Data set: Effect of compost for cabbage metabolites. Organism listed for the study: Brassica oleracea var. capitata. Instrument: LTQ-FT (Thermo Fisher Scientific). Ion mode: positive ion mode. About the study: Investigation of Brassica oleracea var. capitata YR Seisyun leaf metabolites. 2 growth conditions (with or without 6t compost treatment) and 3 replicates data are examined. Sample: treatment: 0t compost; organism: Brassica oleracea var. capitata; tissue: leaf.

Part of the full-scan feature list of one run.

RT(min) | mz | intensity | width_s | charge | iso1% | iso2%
44.60 | 1101.633 | 1.5e4 | 32 | - | - | -
44.60 | 1219.779 | 1.1e4 | 25 | - | - | -
44.63 | 382.029 | 3.6e4 | 19 | - | - | -
44.63 | 496.257 | 2.3e4 | 21 | - | - | -
44.63 | 480.157 | 1.9e4 | 50 | - | - | -
44.63 | 610.305 | 8.8e3 | 74 | - | - | -
44.66 | 730.438 | 2.4e4 | 7 | 1 | 43 | -
44.66 | 477.310 | 2.1e4 | 58 | - | - | -
44.66 | 718.546 | 2.0e4 | 39 | - | - | -
44.66 | 851.547 | 1.6e4 | 16 | - | - | -
44.66 | 757.526 | 1.5e4 | 55 | - | - | -
44.66 | 306.735 | 1.2e4 | 39 | - | - | -
44.66 | 559.363 | 1.2e4 | 33 | - | - | -
44.66 | 477.794 | 1.1e4 | 37 | - | - | -
44.69 | 955.672 | 1.1e4 | 44 | - | - | -
44.72 | 1132.738 | 3.6e4 | 367 | - | - | -
44.72 | 308.000 | 2.8e4 | 16 | - | - | -
44.72 | 1146.752 | 1.4e4 | 16 | - | - | -
44.75 | 380.039 | 2.3e4 | 11 | - | - | -
44.75 | 1139.572 | 9.8e3 | 72 | - | - | -
44.75 | 640.285 | 9.5e3 | 20 | - | - | -
44.78 | 613.472 | 3.7e4 | 62 | - | - | -
44.78 | 654.509 | 3.1e4 | 65 | - | - | -
44.78 | 463.130 | 3.0e4 | 48 | - | - | -
44.78 | 309.997 | 2.5e4 | 12 | - | - | -
44.78 | 613.504 | 2.1e4 | 46 | 1 | 47 | -
44.78 | 776.499 | 1.5e4 | 43 | - | - | -
44.78 | 1104.704 | 1.2e4 | 35 | - | - | -
44.78 | 716.459 | 1.1e4 | 13 | - | - | -
44.78 | 306.747 | 1.0e4 | 27 | - | - | -
44.78 | 539.626 | 1.0e4 | 16 | - | - | -
44.78 | 235.173 | 9.6e3 | 39 | - | - | -
44.81 | 613.494 | 4.1e4 | 57 | - | - | -
44.81 | 188.017 | 2.8e4 | 39 | 1 | 23 | -
44.81 | 188.019 | 2.6e4 | 23 | - | - | -
44.81 | 383.367 | 2.1e4 | 35 | - | - | -
44.81 | 595.471 | 2.0e4 | 55 | - | - | -
44.81 | 623.379 | 1.8e4 | 14 | - | - | -
44.81 | 477.292 | 1.6e4 | 53 | - | - | -
44.81 | 117.589 | 1.4e4 | 46 | - | - | -
44.84 | 469.353 | 3.8e4 | 71 | - | - | -
44.84 | 775.520 | 3.3e4 | 44 | 1 | 69 | -
44.84 | 266.232 | 3.0e4 | 16 | - | - | -
44.84 | 937.532 | 2.2e4 | 50 | - | - | -
44.84 | 960.573 | 2.0e4 | 74 | - | - | -
44.84 | 1278.706 | 1.9e4 | 43 | - | - | -
44.84 | 253.086 | 1.5e4 | 18 | - | - | -
44.84 | 955.649 | 1.5e4 | 65 | - | - | -
44.84 | 684.467 | 1.3e4 | 32 | - | - | -
44.84 | 117.590 | 1.1e4 | 32 | - | - | -
44.84 | 707.480 | 1.0e4 | 37 | - | - | -
44.84 | 477.298 | 1.0e4 | 46 | - | - | -
44.87 | 775.497 | 2.8e4 | 58 | - | - | -
44.87 | 658.416 | 2.0e4 | 16 | - | - | -
44.87 | 614.461 | 1.8e4 | 53 | - | - | -
44.87 | 335.258 | 1.3e4 | 43 | - | - | -
44.87 | 1134.744 | 1.2e4 | 57 | - | - | -
44.87 | 345.281 | 1.1e4 | 20 | - | - | -
44.90 | 1118.647 | 2.3e4 | 500 | - | - | -
44.90 | 309.997 | 2.2e4 | 12 | - | - | -
44.90 | 614.475 | 1.8e4 | 9 | - | - | -
44.90 | 561.818 | 1.5e4 | 177 | - | - | -
44.90 | 376.021 | 1.4e4 | 53 | - | - | -
44.90 | 1125.610 | 1.2e4 | 113 | - | - | -
44.90 | 613.517 | 8.9e3 | 9 | - | - | -
44.93 | 1279.207 | 2.3e4 | 74 | 1 | 53 | -
44.93 | 188.021 | 1.3e4 | 11 | - | - | -
44.93 | 613.440 | 9.9e3 | 48 | - | - | -
44.96 | 954.668 | 1.9e4 | 35 | - | - | -
44.96 | 306.742 | 1.7e4 | 41 | - | - | -
44.99 | 975.543 | 1.4e4 | 57 | - | - | -
44.99 | 811.903 | 1.0e4 | 27 | - | - | -
44.99 | 938.537 | 1.0e4 | 41 | - | - | -
44.99 | 237.187 | 8.7e3 | 16 | - | - | -
45.02 | 959.570 | 3.7e4 | 74 | - | - | -
45.02 | 380.039 | 1.9e4 | 18 | - | - | -
45.02 | 189.015 | 1.6e4 | 44 | - | - | -
45.02 | 826.494 | 1.1e4 | 14 | - | - | -
45.02 | 378.048 | 8.5e3 | 18 | - | - | -
45.05 | 655.512 | 1.5e4 | 35 | - | - | -
45.08 | 568.456 | 1.8e4 | 9 | - | - | -
45.08 | 189.018 | 1.7e4 | 49 | - | - | -
45.08 | 1219.778 | 1.3e4 | 30 | - | - | -
45.08 | 1125.726 | 8.8e3 | 14 | - | - | -
45.11 | 188.020 | 2.6e4 | 28 | - | - | -
45.11 | 308.001 | 2.4e4 | 14 | - | - | -
45.11 | 596.475 | 1.3e4 | 43 | - | - | -
45.11 | 1123.535 | 9.9e3 | 35 | - | - | -
45.14 | 309.997 | 1.8e4 | 19 | - | - | -
45.14 | 739.454 | 1.2e4 | 63 | - | - | -
45.14 | 253.086 | 1.2e4 | 65 | - | - | -
45.14 | 125.347 | 8.3e3 | 18 | - | - | -
45.23 | 377.046 | 1.3e4 | 29 | - | - | -
45.23 | 249.206 | 1.3e4 | 29 | - | - | -
45.23 | 545.943 | 9.9e3 | 11 | - | - | -
45.25 | 540.926 | 1.3e4 | 48 | - | - | -
45.25 | 223.490 | 1.1e4 | 21 | - | - | -
45.25 | 834.504 | 8.9e3 | 16 | - | - | -
45.25 | 1139.695 | 8.7e3 | 31 | - | - | -
45.28 | 730.438 | 1.8e4 | 10 | - | - | -
45.31 | 1105.667 | 1.2e4 | 33 | - | - | -
45.31 | 1140.572 | 9.5e3 | 53 | - | - | -
45.34 | 266.232 | 2.9e4 | 39 | - | - | -
45.34 | 495.114 | 2.2e4 | 91 | - | - | -
45.34 | 671.465 | 1.1e4 | 24 | - | - | -
45.34 | 378.018 | 9.8e3 | 17 | - | - | -
45.34 | 1104.705 | 8.9e3 | 34 | - | - | -
45.34 | 304.646 | 8.7e3 | 32 | - | - | -
45.37 | 188.019 | 3.4e4 | 24 | - | - | -
45.37 | 376.021 | 1.7e4 | 28 | - | - | -
45.40 | 308.000 | 2.6e4 | 8 | - | - | -
45.40 | 610.273 | 1.6e4 | 35 | - | - | -
45.40 | 830.527 | 1.5e4 | 15 | - | - | -
45.40 | 559.364 | 8.7e3 | 18 | - | - | -
45.43 | 235.165 | 1.3e4 | 86 | - | - | -
45.46 | 818.413 | 1.8e4 | 34 | - | - | -
45.46 | 189.018 | 1.7e4 | 56 | - | - | -
45.46 | 1121.731 | 1.6e4 | 44 | - | - | -
45.46 | 856.543 | 1.2e4 | 15 | - | - | -
45.46 | 813.499 | 1.1e4 | 15 | - | - | -
45.48 | 716.533 | 1.1e4 | 58 | - | - | -
45.48 | 610.305 | 1.0e4 | 20 | - | - | -
45.51 | 381.035 | 4.2e4 | 7 | - | - | -
45.51 | 188.019 | 2.7e4 | 7 | - | - | -
45.51 | 380.037 | 2.3e4 | 24 | - | - | -
45.51 | 556.172 | 1.6e4 | 90 | - | - | -
45.51 | 235.185 | 1.3e4 | 17 | - | - | -
45.51 | 1118.762 | 1.2e4 | 15 | 1 | 95 | -
45.54 | 382.029 | 3.0e4 | 10 | - | - | -
45.54 | 480.157 | 1.9e4 | 54 | - | - | -
45.54 | 1134.745 | 8.4e3 | 10 | - | - | -
45.56 | 188.020 | 2.7e4 | 8 | - | - | -
45.59 | 327.271 | 2.6e4 | 49 | - | - | -
45.59 | 378.018 | 1.0e4 | 44 | - | - | -
45.59 | 726.391 | 9.9e3 | 48 | - | - | -
45.62 | 811.401 | 2.2e4 | 8 | - | - | -
45.62 | 726.344 | 1.8e4 | 29 | - | - | -
45.62 | 359.751 | 1.2e4 | 18 | - | - | -
45.62 | 223.494 | 1.1e4 | 27 | - | - | -
45.62 | 775.464 | 1.0e4 | 8 | - | - | -
45.62 | 561.860 | 9.6e3 | 18 | - | - | -
45.62 | 810.454 | 8.6e3 | 22 | - | - | -
45.65 | 812.515 | 2.0e4 | 20 | - | - | -
45.65 | 117.589 | 1.5e4 | 37 | - | - | -
45.65 | 612.289 | 1.4e4 | 12 | - | - | -
45.65 | 677.390 | 1.2e4 | 11 | - | - | -
45.65 | 833.500 | 8.8e3 | 13 | - | - | -
45.67 | 266.232 | 2.6e4 | 22 | - | - | -
45.67 | 1124.721 | 2.5e4 | 90 | - | - | -
45.67 | 759.468 | 2.0e4 | 13 | - | - | -
45.67 | 712.427 | 1.9e4 | 14 | - | - | -
45.67 | 684.468 | 1.2e4 | 23 | - | - | -
45.70 | 309.997 | 2.9e4 | 25 | - | - | -
45.70 | 956.560 | 1.3e4 | 8 | - | - | -
45.70 | 269.813 | 1.2e4 | 27 | - | - | -
45.70 | 694.452 | 1.1e4 | 27 | - | - | -
45.70 | 391.283 | 9.6e3 | 10 | - | - | -
45.73 | 715.454 | 2.1e4 | 62 | 1 | 57 | -
45.73 | 643.587 | 1.0e4 | 41 | - | - | -
45.76 | 726.443 | 1.3e4 | 10 | - | - | -
45.76 | 377.046 | 9.7e3 | 24 | - | - | -
45.76 | 545.944 | 9.5e3 | 11 | - | - | -
45.79 | 1123.535 | 8.9e3 | 19 | - | - | -
45.82 | 811.904 | 1.5e4 | 18 | - | - | -
45.82 | 540.593 | 1.2e4 | 111 | - | - | -
45.82 | 1100.713 | 1.2e4 | 14 | - | - | -
45.82 | 613.503 | 9.7e3 | 12 | - | - | -
45.87 | 308.000 | 3.4e4 | 32 | - | - | -
45.87 | 327.271 | 2.3e4 | 29 | - | - | -
45.87 | 376.022 | 1.1e4 | 19 | - | - | -
45.87 | 235.173 | 1.0e4 | 22 | - | - | -
45.90 | 740.522 | 2.5e4 | 97 | 1 | 44 | -
45.90 | 654.509 | 1.2e4 | 12 | - | - | -
45.93 | 345.282 | 1.5e4 | 65 | - | - | -
45.93 | 117.589 | 1.2e4 | 14 | - | - | -
45.96 | 381.035 | 4.2e4 | 15 | - | - | -
45.96 | 188.021 | 1.1e4 | 18 | - | - | -
45.96 | 383.367 | 9.2e3 | 37 | - | - | -
45.99 | 539.623 | 1.4e4 | 29 | - | - | -
45.99 | 223.493 | 1.1e4 | 9 | - | - | -
45.99 | 311.995 | 1.1e4 | 26 | - | - | -
45.99 | 612.289 | 1.1e4 | 10 | - | - | -
46.02 | 609.291 | 3.3e4 | 16 | - | - | -
46.02 | 309.997 | 2.2e4 | 23 | - | - | -
46.02 | 189.015 | 1.8e4 | 46 | - | - | -
46.02 | 726.344 | 1.7e4 | 17 | 1 | 35 | -
46.02 | 559.362 | 1.1e4 | 19 | - | - | -
46.05 | 1118.764 | 1.2e4 | 44 | - | - | -
46.05 | 1125.619 | 9.4e3 | 34 | - | - | -
46.08 | 382.029 | 2.9e4 | 14 | - | - | -
46.08 | 610.305 | 1.0e4 | 17 | - | - | -
46.08 | 253.086 | 9.3e3 | 7 | - | - | -
46.11 | 493.117 | 2.2e4 | 38 | - | - | -
46.11 | 818.915 | 1.5e4 | 13 | - | - | -
46.11 | 235.185 | 1.1e4 | 42 | - | - | -
46.11 | 235.174 | 9.8e3 | 48 | - | - | -
46.16 | 382.029 | 3.3e4 | 8 | - | - | -
46.16 | 757.558 | 2.7e4 | 120 | - | - | -
46.16 | 658.415 | 2.5e4 | 15 | - | - | -
46.16 | 718.546 | 1.8e4 | 25 | - | - | -
46.16 | 853.495 | 1.7e4 | 28 | 1 | 68 | -
46.16 | 235.165 | 9.5e3 | 15 | - | - | -
46.19 | 888.532 | 2.1e4 | 30 | - | - | -
46.19 | 236.185 | 1.8e4 | 57 | - | - | -
46.19 | 189.015 | 1.7e4 | 15 | - | - | -
46.19 | 742.474 | 1.6e4 | 10 | - | - | -
46.19 | 740.485 | 9.0e3 | 15 | - | - | -
46.24 | 758.469 | 2.1e4 | 11 | - | - | -
46.24 | 1121.730 | 1.6e4 | 59 | - | - | -
46.27 | 1125.724 | 9.4e3 | 10 | - | - | -
46.29 | 541.281 | 3.2e4 | 48 | - | - | -
46.29 | 309.997 | 2.6e4 | 15 | - | - | -
46.29 | 613.459 | 1.0e4 | 10 | - | - | -
46.29 | 1104.705 | 9.4e3 | 43 | - | - | -
46.29 | 696.467 | 9.3e3 | 51 | - | - | -
46.29 | 1118.790 | 8.5e3 | 13 | - | - | -
46.32 | 308.000 | 3.5e4 | 25 | - | - | -
46.32 | 266.232 | 2.4e4 | 41 | - | - | -
46.32 | 541.614 | 1.4e4 | 10 | - | - | -
46.32 | 376.021 | 1.0e4 | 27 | - | - | -
46.32 | 741.525 | 9.4e3 | 28 | - | - | -
46.32 | 378.018 | 9.3e3 | 7 | - | - | -
46.35 | 726.376 | 1.6e4 | 27 | - | - | -
46.35 | 376.021 | 1.6e4 | 18 | - | - | -
46.35 | 595.472 | 1.3e4 | 58 | - | - | -
46.38 | 117.589 | 1.8e4 | 13 | - | - | -
46.38 | 725.474 | 1.2e4 | 39 | - | - | -
46.38 | 377.046 | 1.0e4 | 17 | - | - | -
46.40 | 381.035 | 4.0e4 | 23 | - | - | -
46.40 | 630.192 | 9.4e3 | 15 | - | - | -
46.43 | 382.029 | 3.1e4 | 14 | - | - | -
46.43 | 269.809 | 1.2e4 | 9 | - | - | -
46.43 | 691.441 | 1.0e4 | 18 | - | - | -
46.43 | 727.380 | 8.6e3 | 7 | - | - | -
46.46 | 188.019 | 2.9e4 | 35 | - | - | -
46.46 | 480.157 | 1.4e4 | 69 | - | - | -
46.49 | 308.000 | 3.1e4 | 18 | - | - | -
46.49 | 900.531 | 2.7e4 | 18 | 1 | 54 | -
46.49 | 883.505 | 1.8e4 | 20 | - | - | -
46.49 | 1315.738 | 1.2e4 | 23 | - | - | -
46.49 | 810.501 | 9.5e3 | 20 | - | - | -
46.49 | 381.030 | 9.1e3 | 18 | - | - | -
46.52 | 345.281 | 1.5e4 | 12 | - | - | -
46.55 | 249.206 | 1.4e4 | 50 | - | - | -
46.55 | 1100.711 | 1.0e4 | 20 | - | - | -
46.57 | 811.904 | 1.1e4 | 43 | - | - | -
46.57 | 1134.745 | 9.7e3 | 18 | - | - | -
46.57 | 694.451 | 9.4e3 | 30 | - | - | -
46.57 | 363.171 | 9.4e3 | 20 | - | - | -
46.60 | 1101.767 | 9.0e3 | 40 | - | - | -
46.63 | 327.271 | 3.1e4 | 28 | - | - | -
46.63 | 818.915 | 1.2e4 | 6 | - | - | -
46.66 | 235.165 | 1.4e4 | 20 | - | - | -
46.66 | 377.047 | 1.1e4 | 11 | - | - | -
46.68 | 756.539 | 1.2e4 | 18 | - | - | -
46.68 | 117.591 | 1.1e4 | 22 | - | - | -
46.68 | 223.495 | 1.1e4 | 16 | - | - | -
46.71 | 379.029 | 1.4e4 | 98 | - | - | -
46.71 | 235.185 | 9.6e3 | 61 | - | - | -
46.77 | 308.000 | 2.9e4 | 15 | - | - | -
46.77 | 723.460 | 1.4e4 | 93 | - | - | -
46.77 | 742.538 | 1.0e4 | 30 | - | - | -
46.79 | 253.086 | 1.5e4 | 16 | - | - | -
46.79 | 732.480 | 1.4e4 | 21 | - | - | -
46.79 | 397.382 | 1.1e4 | 34 | - | - | -
46.79 | 378.018 | 1.1e4 | 16 | - | - | -
46.82 | 537.149 | 1.9e4 | 69 | - | - | -
46.82 | 189.019 | 1.2e4 | 16 | - | - | -
46.85 | 327.271 | 2.1e4 | 6 | - | - | -
46.85 | 117.589 | 1.4e4 | 43 | - | - | -
46.85 | 631.396 | 1.1e4 | 44 | - | - | -
46.85 | 725.474 | 9.1e3 | 16 | - | - | -
46.85 | 663.453 | 8.3e3 | 10 | - | - | -
46.87 | 338.341 | 1.1e4 | 42 | - | - | -
46.90 | 345.282 | 1.8e4 | 33 | - | - | -
46.90 | 665.494 | 1.3e4 | 13 | - | - | -
46.93 | 235.165 | 1.7e4 | 16 | - | - | -
46.93 | 643.587 | 1.1e4 | 15 | - | - | -
46.93 | 651.410 | 9.9e3 | 11 | - | - | -
46.95 | 189.018 | 1.7e4 | 46 | - | - | -
46.95 | 726.442 | 1.1e4 | 13 | - | - | -
46.95 | 377.047 | 8.9e3 | 23 | - | - | -
46.98 | 309.997 | 2.9e4 | 49 | - | - | -
46.98 | 858.557 | 2.0e4 | 34 | - | - | -
46.98 | 405.196 | 1.2e4 | 16 | - | - | -
46.98 | 1118.764 | 8.3e3 | 36 | - | - | -
47.01 | 741.525 | 9.9e3 | 20 | - | - | -
47.01 | 1118.790 | 9.1e3 | 10 | - | - | -
47.04 | 308.000 | 2.9e4 | 8 | - | - | -
47.04 | 188.016 | 2.5e4 | 36 | - | - | -
47.04 | 189.018 | 1.8e4 | 25 | - | - | -
47.04 | 376.021 | 1.4e4 | 21 | - | - | -
47.04 | 818.915 | 1.2e4 | 25 | - | - | -
47.04 | 1084.688 | 8.7e3 | 25 | - | - | -
47.06 | 382.029 | 2.7e4 | 15 | - | - | -
47.06 | 493.117 | 2.4e4 | 39 | - | - | -
47.06 | 1142.657 | 1.5e4 | 15 | - | - | -
47.06 | 519.138 | 1.3e4 | 20 | - | - | -
47.06 | 1139.695 | 1.1e4 | 34 | - | - | -
47.06 | 378.018 | 1.1e4 | 16 | - | - | -
47.06 | 561.860 | 1.0e4 | 15 | - | - | -
47.06 | 1125.726 | 9.5e3 | 21 | - | - | -
47.09 | 188.021 | 1.2e4 | 13 | - | - | -
47.09 | 562.328 | 9.5e3 | 20 | - | - | -
47.09 | 378.049 | 8.7e3 | 33 | - | - | -
47.12 | 327.271 | 2.7e4 | 20 | - | - | -
47.14 | 188.020 | 2.8e4 | 7 | - | - | -
47.14 | 828.510 | 1.6e4 | 8 | - | - | -
47.17 | 818.413 | 1.9e4 | 46 | - | - | -
47.20 | 345.281 | 1.4e4 | 7 | - | - | -
47.20 | 854.526 | 1.0e4 | 7 | - | - | -
47.23 | 188.018 | 2.9e4 | 77 | - | - | -
47.23 | 556.173 | 2.1e4 | 83 | - | - | -
47.23 | 189.015 | 1.5e4 | 20 | - | - | -
47.25 | 469.353 | 3.6e4 | 153 | - | - | -
47.25 | 1124.721 | 3.1e4 | 44 | - | - | -
47.25 | 117.589 | 1.6e4 | 8 | - | - | -
47.25 | 311.994 | 1.3e4 | 75 | - | - | -
47.25 | 1019.749 | 9.9e3 | 25 | - | - | -
47.25 | 223.491 | 9.1e3 | 17 | - | - | -
47.25 | 725.437 | 8.4e3 | 13 | - | - | -
47.28 | 1495.783 | 1.8e4 | 118 | - | - | -
47.28 | 725.474 | 8.6e3 | 28 | - | - | -
47.31 | 382.029 | 3.7e4 | 15 | - | - | -
47.31 | 541.281 | 3.1e4 | 28 | - | - | -
47.31 | 266.232 | 2.2e4 | 30 | - | - | -
47.31 | 663.453 | 1.4e4 | 18 | - | - | -
47.34 | 189.019 | 1.3e4 | 17 | - | - | -
47.37 | 609.291 | 3.8e4 | 7 | - | - | -
47.39 | 345.282 | 1.6e4 | 10 | - | - | -
47.39 | 732.481 | 1.1e4 | 39 | - | - | -
47.39 | 561.851 | 1.1e4 | 13 | - | - | -
47.42 | 381.035 | 3.9e4 | 7 | - | - | -
47.42 | 376.021 | 1.3e4 | 31 | - | - | -
47.42 | 1102.623 | 1.3e4 | 118 | - | - | -
47.45 | 684.431 | 1.2e4 | 13 | - | - | -
47.48 | 308.000 | 3.4e4 | 28 | - | - | -
47.48 | 707.435 | 1.0e4 | 102 | - | - | -
47.50 | 382.029 | 3.2e4 | 16 | - | - | -
47.50 | 327.271 | 2.9e4 | 20 | - | - | -
47.50 | 188.017 | 2.6e4 | 46 | - | - | -
47.50 | 380.040 | 1.5e4 | 15 | - | - | -
47.50 | 391.284 | 1.3e4 | 59 | - | - | -
47.50 | 811.903 | 1.2e4 | 28 | - | - | -
47.50 | 622.273 | 1.2e4 | 28 | - | - | -
47.50 | 609.315 | 8.9e3 | 16 | - | - | -
47.50 | 628.169 | 8.7e3 | 29 | - | - | -
47.50 | 304.645 | 8.4e3 | 25 | - | - | -
47.53 | 304.636 | 9.9e3 | 36 | - | - | -
47.56 | 188.019 | 2.8e4 | 13 | - | - | -
47.56 | 223.495 | 1.1e4 | 51 | - | - | -
47.56 | 610.305 | 8.7e3 | 123 | - | - | -
47.58 | 539.616 | 1.6e4 | 16 | - | - | -
47.58 | 379.043 | 1.4e4 | 13 | - | - | -
47.58 | 1125.725 | 1.2e4 | 18 | - | - | -
47.58 | 640.285 | 9.8e3 | 10 | - | - | -
47.58 | 381.026 | 8.5e3 | 24 | - | - | -
47.61 | 309.997 | 3.0e4 | 24 | - | - | -
47.61 | 359.750 | 1.2e4 | 11 | - | - | -
47.61 | 776.233 | 8.8e3 | 28 | - | - | -
47.64 | 189.015 | 1.9e4 | 43 | - | - | -
47.64 | 117.589 | 1.6e4 | 38 | - | - | -
47.64 | 540.603 | 1.3e4 | 26 | - | - | -
47.64 | 610.273 | 1.3e4 | 10 | - | - | -
47.64 | 897.627 | 1.2e4 | 21 | - | - | -
47.64 | 249.206 | 1.1e4 | 38 | - | - | -
47.64 | 1119.767 | 9.5e3 | 31 | - | - | -
47.69 | 493.117 | 3.0e4 | 34 | - | - | -
47.69 | 810.938 | 1.1e4 | 64 | - | - | -
47.72 | 381.035 | 4.3e4 | 12 | - | - | -
47.72 | 266.232 | 2.1e4 | 13 | - | - | -
47.72 | 665.494 | 2.0e4 | 13 | - | - | -
47.72 | 189.018 | 1.7e4 | 46 | - | - | -
47.72 | 1142.657 | 1.4e4 | 28 | - | - | -
47.72 | 480.157 | 1.0e4 | 15 | - | - | -
47.72 | 1123.787 | 9.8e3 | 10 | - | - | -
47.74 | 740.458 | 1.8e4 | 21 | - | - | -
47.74 | 715.510 | 1.7e4 | 54 | - | - | -
47.74 | 223.497 | 1.0e4 | 8 | - | - | -
47.77 | 188.019 | 2.8e4 | 15 | - | - | -
47.77 | 671.464 | 1.4e4 | 8 | - | - | -
47.77 | 703.213 | 9.4e3 | 31 | - | - | -
47.80 | 117.589 | 1.7e4 | 20 | - | - | -
47.80 | 376.021 | 1.4e4 | 43 | - | - | -
47.80 | 608.267 | 1.1e4 | 36 | - | - | -
47.80 | 249.206 | 9.0e3 | 21 | - | - | -
47.83 | 125.347 | 9.4e3 | 29 | - | - | -
47.83 | 304.636 | 9.3e3 | 51 | - | - | -
47.85 | 726.344 | 2.8e4 | 24 | - | - | -
47.85 | 840.547 | 2.2e4 | 8 | - | - | -
47.85 | 811.906 | 1.4e4 | 13 | - | - | -
47.85 | 1315.738 | 1.1e4 | 47 | - | - | -
47.85 | 1120.660 | 8.4e3 | 31 | - | - | -
47.88 | 698.448 | 3.5e4 | 20 | 1 | 51 | -
47.88 | 327.271 | 3.1e4 | 27 | - | - | -
47.88 | 188.020 | 2.8e4 | 7 | - | - | -
47.88 | 663.410 | 1.8e4 | 25 | 1 | 42 | -
47.88 | 612.290 | 9.7e3 | 29 | - | - | -
47.91 | 714.507 | 3.6e4 | 76 | - | - | -
47.91 | 308.000 | 3.5e4 | 27 | - | - | -
